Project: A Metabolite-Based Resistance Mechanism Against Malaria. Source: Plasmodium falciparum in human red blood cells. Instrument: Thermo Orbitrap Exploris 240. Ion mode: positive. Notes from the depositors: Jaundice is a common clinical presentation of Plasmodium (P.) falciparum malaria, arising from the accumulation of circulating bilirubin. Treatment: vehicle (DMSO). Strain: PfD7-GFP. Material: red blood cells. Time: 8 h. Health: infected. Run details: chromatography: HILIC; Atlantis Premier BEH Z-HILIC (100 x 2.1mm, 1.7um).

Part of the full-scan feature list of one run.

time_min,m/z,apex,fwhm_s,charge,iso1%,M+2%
14.96,793.8903,1.0e5,14,-,-,-
14.96,837.4415,1.0e5,12,2,147,-
14.98,759.7020,1.6e5,22,-,-,-
14.98,889.4671,1.6e5,13,-,-,-
14.98,758.7012,1.5e5,8,-,-,-
14.98,846.6081,1.5e5,18,-,-,-
14.98,894.4071,1.5e5,10,-,-,-
14.98,846.9975,1.4e5,17,-,-,-
14.98,794.2598,1.3e5,27,-,-,-
14.98,793.7880,1.2e5,8,-,-,-
14.98,779.8818,1.1e5,14,-,-,-
14.98,886.4070,9.9e4,7,-,-,-
14.99,891.7050,2.2e5,12,-,-,-
14.99,802.3662,1.9e5,13,-,-,-
14.99,395.1223,1.9e5,6,-,-,-
14.99,805.6356,1.7e5,4,-,-,-
14.99,794.0511,1.4e5,13,-,-,-
14.99,798.6321,1.4e5,8,-,-,-
14.99,794.3676,1.3e5,10,-,-,-
14.99,210.1095,1.3e5,64,-,-,-
14.99,896.7030,1.3e5,53,-,-,-
14.99,889.1154,1.2e5,8,-,-,-
14.99,845.7757,9.6e4,6,-,-,-
15.01,839.1087,2.1e5,14,-,-,-
15.01,798.5261,2.1e5,19,-,-,-
15.01,888.8788,1.6e5,7,-,-,-
15.01,839.8877,1.3e5,29,-,-,-
15.01,793.3655,1.3e5,11,-,-,-
15.01,798.6850,7.9e4,6,-,-,-
15.02,796.5266,1.7e5,13,-,-,-
15.02,837.2751,1.4e5,22,-,-,-
15.02,128.0703,8.1e4,194,-,-,-
15.04,887.9971,2.1e5,19,-,-,-
15.04,885.5771,1.6e5,33,-,-,-
15.04,758.1506,1.6e5,16,-,-,-
15.04,795.3674,1.5e5,30,-,-,-
15.04,887.9384,1.0e5,10,-,-,-
15.04,835.6055,1.0e5,6,-,-,-
15.04,846.5510,9.6e4,11,-,-,-
15.05,842.8327,2.2e5,12,-,-,-
